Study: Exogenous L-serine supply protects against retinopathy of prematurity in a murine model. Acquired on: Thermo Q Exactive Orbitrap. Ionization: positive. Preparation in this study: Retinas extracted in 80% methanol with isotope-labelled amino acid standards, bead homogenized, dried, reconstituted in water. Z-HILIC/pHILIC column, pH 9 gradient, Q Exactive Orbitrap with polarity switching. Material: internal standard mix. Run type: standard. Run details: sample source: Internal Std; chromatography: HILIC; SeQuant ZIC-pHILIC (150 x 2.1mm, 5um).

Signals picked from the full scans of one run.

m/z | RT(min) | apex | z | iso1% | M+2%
466.0197 | 13.11 | 8.0e3 | - | - | -
422.9772 | 13.11 | 7.8e3 | - | - | -
324.0053 | 13.11 | 7.6e3 | - | - | -
118.0319 | 13.11 | 6.5e3 | - | - | -
185.9895 | 13.13 | 3.7e4 | - | - | -
120.0818 | 13.13 | 1.1e4 | - | - | -
367.0472 | 13.13 | 8.9e3 | - | - | -
75.0761 | 13.13 | 7.5e3 | - | - | -
115.0866 | 13.13 | 7.1e3 | - | - | -
266.1224 | 13.13 | 6.0e3 | - | - | -
241.9846 | 13.15 | 5.2e4 | - | - | -
263.9665 | 13.15 | 8.3e3 | - | - | -
141.9953 | 13.15 | 7.4e3 | - | - | -
179.9815 | 13.18 | 2.1e4 | - | - | -
220.9990 | 13.18 | 1.2e4 | - | - | -
128.0816 | 13.18 | 1.2e4 | - | - | -
297.9799 | 13.18 | 1.2e4 | - | - | -
69.0340 | 13.20 | 1.7e4 | - | - | -
201.9634 | 13.20 | 1.2e4 | - | - | -
299.9307 | 13.20 | 8.5e3 | - | - | -
203.1383 | 13.20 | 7.4e3 | - | - | -
381.9173 | 13.20 | 7.1e3 | - | - | -
204.0430 | 13.20 | 6.9e3 | - | - | -
423.8986 | 13.20 | 6.4e3 | - | - | -
160.1075 | 13.20 | 6.2e3 | - | - | -
156.9613 | 13.22 | 6.2e3 | - | - | -
381.0781 | 13.24 | 1.0e4 | - | - | -
84.6707 | 13.27 | 6.5e3 | - | - | -
78.3572 | 13.27 | 6.0e3 | - | - | -
365.1041 | 13.29 | 4.7e4 | 1 | 14 | -
427.0939 | 13.31 | 5.1e4 | 1 | 13 | -
449.0756 | 13.31 | 9.9e3 | - | - | -
343.9327 | 13.31 | 9.2e3 | - | - | -
290.1448 | 13.31 | 8.1e3 | - | - | -
124.9373 | 13.31 | 6.3e3 | - | - | -
105.9535 | 13.34 | 5.0e4 | - | - | -
431.1011 | 13.34 | 1.3e4 | - | - | -
163.0748 | 13.34 | 6.6e3 | - | - | -
276.1656 | 13.36 | 6.3e3 | - | - | -
156.1014 | 13.38 | 7.4e3 | - | - | -
164.1277 | 13.38 | 6.8e3 | - | - | -
218.9834 | 13.41 | 2.5e4 | - | - | -
240.9894 | 13.41 | 2.2e4 | - | - | -
300.8905 | 13.41 | 1.6e4 | - | - | -
356.2895 | 13.41 | 1.1e4 | - | - | -
194.1016 | 13.41 | 7.0e3 | - | - | -
224.0440 | 13.41 | 6.3e3 | - | - | -
300.9559 | 13.41 | 6.2e3 | - | - | -
291.1288 | 13.43 | 4.0e4 | - | - | -
318.9666 | 13.43 | 1.1e4 | - | - | -
83.0496 | 13.43 | 7.4e3 | - | - | -
292.1199 | 13.43 | 7.2e3 | - | - | -
353.9348 | 13.43 | 6.2e3 | - | - | -
134.1172 | 13.43 | 6.2e3 | - | - | -
347.1437 | 13.47 | 6.4e3 | - | - | -
158.9215 | 13.50 | 9.2e3 | - | - | -
105.9535 | 13.52 | 5.1e4 | - | - | -
421.1016 | 13.54 | 7.6e3 | - | - | -
296.0446 | 13.54 | 7.3e3 | - | - | -
242.9064 | 13.54 | 6.6e3 | - | - | -
94.0654 | 13.54 | 6.2e3 | - | - | -
304.1604 | 13.57 | 1.4e4 | - | - | -
146.9483 | 13.57 | 1.1e4 | - | - | -
177.9570 | 13.57 | 7.7e3 | - | - | -
124.1119 | 13.57 | 7.2e3 | - | - | -
262.1387 | 13.59 | 6.2e3 | - | - | -
145.0138 | 13.61 | 3.3e4 | - | - | -
74.1084 | 13.61 | 7.7e3 | - | - | -
307.5838 | 13.64 | 5.1e4 | - | - | -
199.1420 | 13.64 | 3.1e4 | - | - | -
184.1178 | 13.64 | 2.6e4 | - | - | -
308.0798 | 13.64 | 2.1e4 | - | - | -
657.1212 | 13.64 | 1.7e4 | - | - | -
439.1409 | 13.64 | 1.4e4 | - | - | -
651.1142 | 13.64 | 1.1e4 | - | - | -
484.1151 | 13.64 | 9.4e3 | - | - | -
326.0554 | 13.66 | 1.8e4 | - | - | -
185.0698 | 13.66 | 1.0e4 | - | - | -
124.9997 | 13.68 | 2.6e4 | - | - | -
340.0268 | 13.68 | 2.1e4 | - | - | -
286.0859 | 13.68 | 1.6e4 | - | - | -
263.0492 | 13.68 | 1.3e4 | - | - | -
165.0497 | 13.68 | 8.6e3 | - | - | -
246.1551 | 13.71 | 3.5e4 | - | - | -
144.9501 | 13.71 | 3.1e4 | - | - | -
145.1331 | 13.71 | 9.1e3 | - | - | -
156.9613 | 13.71 | 7.7e3 | - | - | -
142.0860 | 13.71 | 6.0e3 | - | - | -
206.0545 | 13.73 | 6.0e4 | - | - | -
105.9535 | 13.73 | 5.0e4 | - | - | -
222.0284 | 13.73 | 1.4e4 | - | - | -
284.0314 | 13.73 | 1.2e4 | - | - | -
203.0518 | 13.73 | 1.2e4 | - | - | -
74.0855 | 13.73 | 7.4e3 | - | - | -
96.9955 | 13.73 | 7.2e3 | - | - | -
210.1956 | 13.75 | 6.5e3 | - | - | -
363.9974 | 13.78 | 9.2e3 | - | - | -
145.0126 | 13.80 | 2.4e4 | - | - | -
72.0449 | 13.80 | 6.9e3 | - | - | -
138.0658 | 13.80 | 6.1e3 | - | - | -
185.1166 | 13.82 | 6.2e3 | - | - | -
215.0154 | 13.87 | 5.6e4 | - | - | -
444.0304 | 13.87 | 5.2e4 | 1 | 11 | -
223.0739 | 13.87 | 5.1e4 | - | - | -
243.0732 | 13.87 | 2.2e4 | - | - | -
245.0557 | 13.87 | 1.9e4 | - | - | -
466.0124 | 13.87 | 1.6e4 | - | - | -
116.0635 | 13.87 | 9.3e3 | - | - | -
261.0297 | 13.87 | 8.8e3 | - | - | -
213.1589 | 13.87 | 8.3e3 | - | - | -
145.0968 | 13.87 | 7.9e3 | - | - | -
84.6711 | 13.87 | 7.5e3 | - | - | -
122.0566 | 13.87 | 6.1e3 | - | - | -
226.0909 | 13.89 | 6.4e3 | - | - | -
262.1500 | 13.94 | 1.1e4 | - | - | -
265.0550 | 13.96 | 1.0e4 | - | - | -
150.0545 | 13.96 | 6.0e3 | - | - | -
289.1607 | 13.98 | 8.5e3 | - | - | -
210.1957 | 13.98 | 7.5e3 | - | - | -
124.1119 | 13.98 | 7.2e3 | - | - | -
144.9509 | 14.01 | 2.4e4 | - | - | -
146.9483 | 14.01 | 1.1e4 | - | - | -
262.9059 | 14.01 | 8.0e3 | - | - | -
218.1492 | 14.03 | 3.1e4 | - | - | -
164.9295 | 14.05 | 2.1e4 | - | - | -
145.0132 | 14.07 | 3.0e4 | - | - | -
527.1570 | 14.07 | 8.2e3 | - | - | -
96.0114 | 14.07 | 7.1e3 | - | - | -
257.9541 | 14.07 | 6.7e3 | - | - | -
220.9246 | 14.10 | 5.7e4 | - | - | -
232.1396 | 14.10 | 2.3e4 | - | - | -
330.0596 | 14.10 | 2.0e4 | - | - | -
147.0122 | 14.10 | 1.3e4 | - | - | -
313.0331 | 14.10 | 1.1e4 | - | - | -
352.0417 | 14.10 | 1.0e4 | - | - | -
141.0655 | 14.10 | 6.8e3 | - | - | -
122.1055 | 14.10 | 6.3e3 | - | - | -
236.8985 | 14.12 | 1.8e4 | - | - | -
310.1304 | 14.12 | 1.7e4 | - | - | -
232.1648 | 14.12 | 9.4e3 | - | - | -
331.0629 | 14.12 | 7.9e3 | - | - | -
295.0228 | 14.12 | 7.7e3 | - | - | -
259.1220 | 14.12 | 7.3e3 | - | - | -
225.1953 | 14.12 | 6.4e3 | - | - | -
250.0925 | 14.14 | 2.9e4 | - | - | -
298.0958 | 14.14 | 1.2e4 | - | - | -
137.1070 | 14.14 | 7.6e3 | - | - | -
111.1169 | 14.14 | 6.3e3 | - | - | -
236.9973 | 14.17 | 1.2e4 | - | - | -
84.6714 | 14.17 | 7.4e3 | - | - | -
115.0866 | 14.17 | 6.1e3 | - | - | -
356.2897 | 14.19 | 9.8e3 | - | - | -
177.1268 | 14.19 | 6.6e3 | - | - | -
187.1434 | 14.19 | 6.4e3 | - | - | -
151.1187 | 14.21 | 8.8e3 | - | - | -
242.9065 | 14.21 | 8.8e3 | - | - | -
340.8831 | 14.21 | 7.2e3 | - | - | -
176.0911 | 14.21 | 6.2e3 | - | - | -
276.1545 | 14.24 | 2.1e4 | - | - | -
206.0240 | 14.26 | 1.1e4 | - | - | -
144.9498 | 14.28 | 2.8e4 | - | - | -
169.1421 | 14.28 | 1.9e4 | - | - | -
371.6031 | 14.28 | 1.7e4 | 2 | 40 | -
742.1985 | 14.28 | 7.1e3 | - | - | -
299.2569 | 14.28 | 6.9e3 | - | - | -
78.9847 | 14.28 | 6.6e3 | - | - | -
320.2421 | 14.30 | 6.1e3 | - | - | -
145.0144 | 14.33 | 1.8e4 | - | - | -
254.1601 | 14.33 | 6.7e3 | - | - | -
371.1615 | 14.33 | 6.0e3 | - | - | -
163.0749 | 14.37 | 6.6e3 | - | - | -
129.1020 | 14.47 | 4.0e4 | - | - | -
212.0941 | 14.47 | 9.0e3 | - | - | -
180.9033 | 14.47 | 8.8e3 | - | - | -
83.0496 | 14.47 | 7.7e3 | - | - | -
115.0866 | 14.53 | 6.4e3 | - | - | -
357.1459 | 14.53 | 6.3e3 | - | - | -
292.1200 | 14.53 | 6.0e3 | - | - | -
217.9494 | 14.56 | 1.2e4 | - | - | -
164.1277 | 14.56 | 7.8e3 | - | - | -
195.9675 | 14.56 | 6.8e3 | - | - | -
750.5602 | 14.58 | 8.2e3 | - | - | -
277.9813 | 14.58 | 7.2e3 | - | - | -
279.2309 | 14.58 | 6.2e3 | - | - | -
142.0859 | 14.60 | 6.2e3 | - | - | -
245.0233 | 14.63 | 3.1e4 | - | - | -
87.0557 | 14.63 | 6.7e3 | - | - | -
108.0558 | 14.63 | 6.4e3 | - | - | -
105.9536 | 14.65 | 4.6e4 | - | - | -
221.8966 | 14.65 | 9.3e3 | - | - | -
140.0815 | 14.65 | 7.7e3 | - | - | -
298.9016 | 14.67 | 1.7e4 | - | - | -
359.0243 | 14.70 | 6.3e3 | - | - | -
150.0262 | 14.70 | 6.1e3 | - | - | -
122.1054 | 14.70 | 6.0e3 | - | - | -
122.0079 | 14.72 | 7.2e3 | - | - | -
151.0112 | 14.74 | 7.3e3 | - | - | -
382.3150 | 14.74 | 6.2e3 | - | - | -
144.9501 | 14.76 | 2.9e4 | - | - | -
110.0601 | 14.76 | 6.8e3 | - | - | -
115.0866 | 14.79 | 6.2e3 | - | - | -
486.0617 | 14.81 | 1.2e4 | - | - | -
537.0976 | 14.81 | 1.1e4 | - | - | -
464.0801 | 14.83 | 4.6e4 | 1 | 15 | -
89.0713 | 14.83 | 9.1e3 | - | - | -
352.9079 | 14.83 | 6.7e3 | - | - | -
601.1937 | 14.86 | 8.2e3 | - | - | -
105.9535 | 14.92 | 4.0e4 | - | - | -
147.0548 | 14.95 | 6.1e3 | - | - | -
158.9152 | 14.97 | 8.2e3 | - | - | -
349.0733 | 14.99 | 3.6e4 | - | - | -
103.0868 | 14.99 | 1.2e4 | - | - | -
311.2611 | 14.99 | 6.6e3 | - | - | -
161.1837 | 15.02 | 1.3e4 | - | - | -
172.1187 | 15.02 | 8.6e3 | - | - | -
433.3300 | 15.02 | 7.1e3 | - | - | -
78.3574 | 15.02 | 6.6e3 | - | - | -
124.1119 | 15.02 | 6.1e3 | - | - | -
229.1426 | 15.04 | 6.9e3 | - | - | -
274.2729 | 15.04 | 6.6e3 | - | - | -
145.0135 | 15.06 | 3.0e4 | - | - | -
83.0496 | 15.06 | 6.9e3 | - | - | -
331.0628 | 15.06 | 6.0e3 | - | - | -
105.9535 | 15.13 | 4.7e4 | - | - | -
97.0399 | 15.15 | 7.3e3 | - | - | -
293.0622 | 15.18 | 6.4e3 | - | - | -
314.2678 | 15.18 | 6.0e3 | - | - | -
256.9478 | 15.20 | 3.1e4 | - | - | -
261.9032 | 15.20 | 1.7e4 | - | - | -
283.8851 | 15.22 | 1.2e4 | - | - | -
184.1802 | 15.22 | 7.3e3 | - | - | -
114.1108 | 15.22 | 7.0e3 | - | - | -
116.0635 | 15.22 | 6.7e3 | - | - | -
144.9500 | 15.25 | 3.0e4 | - | - | -
146.9475 | 15.25 | 1.3e4 | - | - | -
285.1466 | 15.25 | 9.2e3 | - | - | -
74.0854 | 15.25 | 8.8e3 | - | - | -
160.9009 | 15.25 | 8.4e3 | - | - | -
267.1078 | 15.25 | 8.3e3 | - | - | -
143.1540 | 15.27 | 1.2e4 | - | - | -
202.1906 | 15.31 | 1.2e4 | - | - | -
96.9954 | 15.31 | 6.3e3 | - | - | -
322.8463 | 15.34 | 7.2e3 | - | - | -
262.1388 | 15.36 | 6.8e3 | - | - | -
105.9535 | 15.38 | 4.6e4 | - | - | -
93.0450 | 15.38 | 6.0e3 | - | - | -
185.1166 | 15.41 | 6.6e3 | - | - | -
153.0905 | 15.41 | 6.5e3 | - | - | -
274.8928 | 15.41 | 6.4e3 | - | - | -
145.0136 | 15.43 | 3.0e4 | - | - | -
396.9148 | 15.43 | 1.2e4 | - | - | -
116.0818 | 15.43 | 7.8e3 | - | - | -
111.1169 | 15.43 | 6.6e3 | - | - | -
259.1894 | 15.43 | 6.5e3 | - | - | -
365.0473 | 15.45 | 1.4e4 | - | - | -
523.9967 | 15.48 | 1.3e4 | - | - | -
118.1226 | 15.48 | 7.6e3 | - | - | -
251.0312 | 15.48 | 6.1e3 | - | - | -
148.0963 | 15.48 | 6.0e3 | - | - | -
152.1066 | 15.48 | 6.0e3 | - | - | -
144.9502 | 15.50 | 2.8e4 | - | - | -
706.0798 | 15.50 | 8.1e3 | - | - | -
357.1458 | 15.50 | 6.1e3 | - | - | -
164.9948 | 15.54 | 6.5e3 | - | - | -
304.1604 | 15.59 | 8.1e3 | - | - | -
118.0319 | 15.59 | 7.5e3 | - | - | -
184.0598 | 15.59 | 7.4e3 | - | - | -
124.1119 | 15.59 | 7.1e3 | - | - | -
147.1123 | 15.61 | 1.0e4 | - | - | -
264.0363 | 15.61 | 6.8e3 | - | - | -
621.5665 | 15.61 | 6.4e3 | - | - | -
111.0805 | 15.61 | 6.2e3 | - | - | -
194.0441 | 15.64 | 3.9e4 | - | - | -
276.0703 | 15.64 | 3.3e4 | - | - | -
286.0545 | 15.64 | 2.2e4 | - | - | -
388.0213 | 15.64 | 2.1e4 | - | - | -
401.0490 | 15.64 | 1.6e4 | - | - | -
382.0133 | 15.64 | 1.4e4 | - | - | -
422.0347 | 15.64 | 1.1e4 | - | - | -
423.0309 | 15.64 | 9.6e3 | - | - | -
166.0493 | 15.64 | 8.6e3 | - | - | -
226.0909 | 15.64 | 7.4e3 | - | - | -
99.0919 | 15.64 | 6.2e3 | - | - | -
212.0546 | 15.66 | 2.9e4 | - | - | -
258.0598 | 15.66 | 2.0e4 | - | - | -
276.1543 | 15.66 | 9.9e3 | - | - | -
286.1126 | 15.66 | 6.4e3 | - | - | -
150.0545 | 15.66 | 6.1e3 | - | - | -
91.0950 | 15.66 | 6.0e3 | - | - | -
112.0758 | 15.69 | 6.9e3 | - | - | -
73.0653 | 15.71 | 1.1e4 | - | - | -
224.0478 | 15.71 | 6.5e3 | - | - | -
158.1647 | 15.73 | 7.3e3 | - | - | -
710.2191 | 15.75 | 1.6e4 | - | - | -
187.1435 | 15.75 | 6.8e3 | - | - | -
297.0212 | 15.78 | 3.3e4 | - | - | -
145.0136 | 15.78 | 3.0e4 | - | - | -
621.3154 | 15.78 | 9.1e3 | - | - | -
152.0913 | 15.78 | 8.7e3 | - | - | -
200.0730 | 15.78 | 7.3e3 | - | - | -
252.9962 | 15.78 | 6.9e3 | - | - | -
190.0502 | 15.80 | 2.2e4 | - | - | -
709.9321 | 15.80 | 1.5e4 | - | - | -
78.0532 | 15.80 | 1.1e4 | - | - | -
73.0847 | 15.80 | 9.4e3 | - | - | -
828.2540 | 15.80 | 9.1e3 | - | - | -
126.1276 | 15.82 | 2.3e4 | - | - | -
74.0856 | 15.82 | 8.7e3 | - | - | -
110.0601 | 15.82 | 6.1e3 | - | - | -
710.0763 | 15.85 | 1.9e4 | - | - | -
283.0441 | 15.87 | 9.6e3 | - | - | -
307.0265 | 15.89 | 2.9e4 | - | - | -
710.3628 | 15.89 | 1.1e4 | - | - | -
709.7892 | 15.89 | 9.3e3 | - | - | -
332.9515 | 15.92 | 8.3e3 | - | - | -
231.0652 | 15.92 | 6.1e3 | - | - | -
235.0600 | 15.94 | 3.6e4 | - | - | -
371.1616 | 15.96 | 6.5e3 | - | - | -
144.9501 | 15.98 | 3.0e4 | - | - | -
146.9478 | 15.98 | 1.4e4 | - | - | -
78.9561 | 15.98 | 1.3e4 | - | - | -
164.0663 | 15.98 | 6.6e3 | - | - | -
104.0371 | 15.98 | 6.0e3 | - | - | -
89.1077 | 16.01 | 3.3e4 | - | - | -
282.0467 | 16.01 | 1.3e4 | - | - | -
294.9715 | 16.01 | 9.9e3 | - | - | -
72.0449 | 16.01 | 7.6e3 | - | - | -
391.9594 | 16.01 | 7.5e3 | - | - | -
357.1459 | 16.01 | 7.4e3 | - | - | -
251.0312 | 16.01 | 7.1e3 | - | - | -
353.9349 | 16.01 | 7.0e3 | - | - | -
74.1087 | 16.01 | 6.7e3 | - | - | -
279.2308 | 16.01 | 6.1e3 | - | - | -
195.0869 | 16.03 | 6.8e3 | - | - | -
331.0629 | 16.03 | 6.8e3 | - | - | -
239.9965 | 16.03 | 6.5e3 | - | - | -
235.1683 | 16.03 | 6.2e3 | - | - | -
259.1895 | 16.05 | 7.3e3 | - | - | -
138.0910 | 16.05 | 6.9e3 | - | - | -
105.9535 | 16.08 | 4.7e4 | - | - | -
162.9285 | 16.08 | 1.5e4 | - | - | -
78.3565 | 16.08 | 6.6e3 | - | - | -
175.1184 | 16.10 | 4.1e4 | - | - | -
231.0463 | 16.10 | 1.3e4 | - | - | -
264.9537 | 16.10 | 6.9e3 | - | - | -
263.0368 | 16.12 | 5.8e4 | - | - | -
145.0133 | 16.12 | 3.1e4 | - | - | -
316.9776 | 16.12 | 2.6e4 | - | - | -
279.0107 | 16.12 | 1.2e4 | - | - | -
159.1123 | 16.14 | 6.6e3 | - | - | -
208.9901 | 16.17 | 7.5e3 | - | - | -
180.9034 | 16.19 | 6.7e3 | - | - | -
225.1953 | 16.19 | 6.3e3 | - | - | -
142.0860 | 16.19 | 6.2e3 | - | - | -
274.8928 | 16.21 | 1.1e4 | - | - | -
296.0446 | 16.21 | 9.2e3 | - | - | -
359.0243 | 16.21 | 8.7e3 | - | - | -
130.9327 | 16.21 | 6.7e3 | - | - | -
254.9743 | 16.24 | 2.4e4 | - | - | -
140.9587 | 16.24 | 1.1e4 | - | - | -
332.9515 | 16.24 | 7.6e3 | - | - | -
264.0363 | 16.24 | 6.3e3 | - | - | -
198.9703 | 16.24 | 6.2e3 | - | - | -
253.9450 | 16.26 | 1.3e4 | - | - | -
323.0004 | 16.26 | 1.1e4 | - | - | -
277.9813 | 16.26 | 9.5e3 | - | - | -
242.9719 | 16.28 | 2.0e4 | - | - | -
240.9972 | 16.28 | 1.5e4 | - | - | -
129.0544 | 16.28 | 6.0e3 | - | - | -
138.1050 | 16.31 | 3.2e4 | - | - | -
240.0000 | 16.31 | 2.2e4 | - | - | -
230.0491 | 16.31 | 1.9e4 | - | - | -
282.0508 | 16.31 | 8.2e3 | - | - | -
235.1685 | 16.31 | 6.3e3 | - | - | -
96.9576 | 16.33 | 2.4e4 | - | - | -
277.0884 | 16.33 | 2.1e4 | - | - | -
202.9208 | 16.33 | 9.7e3 | - | - | -
146.1648 | 16.33 | 9.2e3 | - | - | -
299.9632 | 16.33 | 8.5e3 | - | - | -
400.8864 | 16.33 | 6.8e3 | - | - | -
242.1045 | 16.33 | 6.4e3 | - | - | -
278.9021 | 16.35 | 1.8e4 | - | - | -
241.0307 | 16.35 | 1.0e4 | - | - | -
136.9495 | 16.35 | 8.4e3 | - | - | -
96.0114 | 16.35 | 8.1e3 | - | - | -
220.9901 | 16.37 | 1.2e4 | - | - | -
274.9308 | 16.37 | 1.1e4 | - | - | -
285.0068 | 16.37 | 7.4e3 | - | - | -
124.1119 | 16.37 | 7.0e3 | - | - | -
200.0730 | 16.37 | 6.8e3 | - | - | -
83.0860 | 16.37 | 6.2e3 | - | - | -
105.1024 | 16.40 | 1.2e4 | - | - | -
248.1111 | 16.40 | 9.1e3 | - | - | -
144.9272 | 16.42 | 3.9e4 | - | - | -
75.0761 | 16.42 | 2.1e4 | - | - | -
275.9269 | 16.42 | 1.4e4 | - | - | -
184.1802 | 16.42 | 7.9e3 | - | - | -
196.9537 | 16.42 | 7.7e3 | - | - | -
218.9356 | 16.44 | 1.5e4 | - | - | -
188.1751 | 16.44 | 1.0e4 | - | - | -
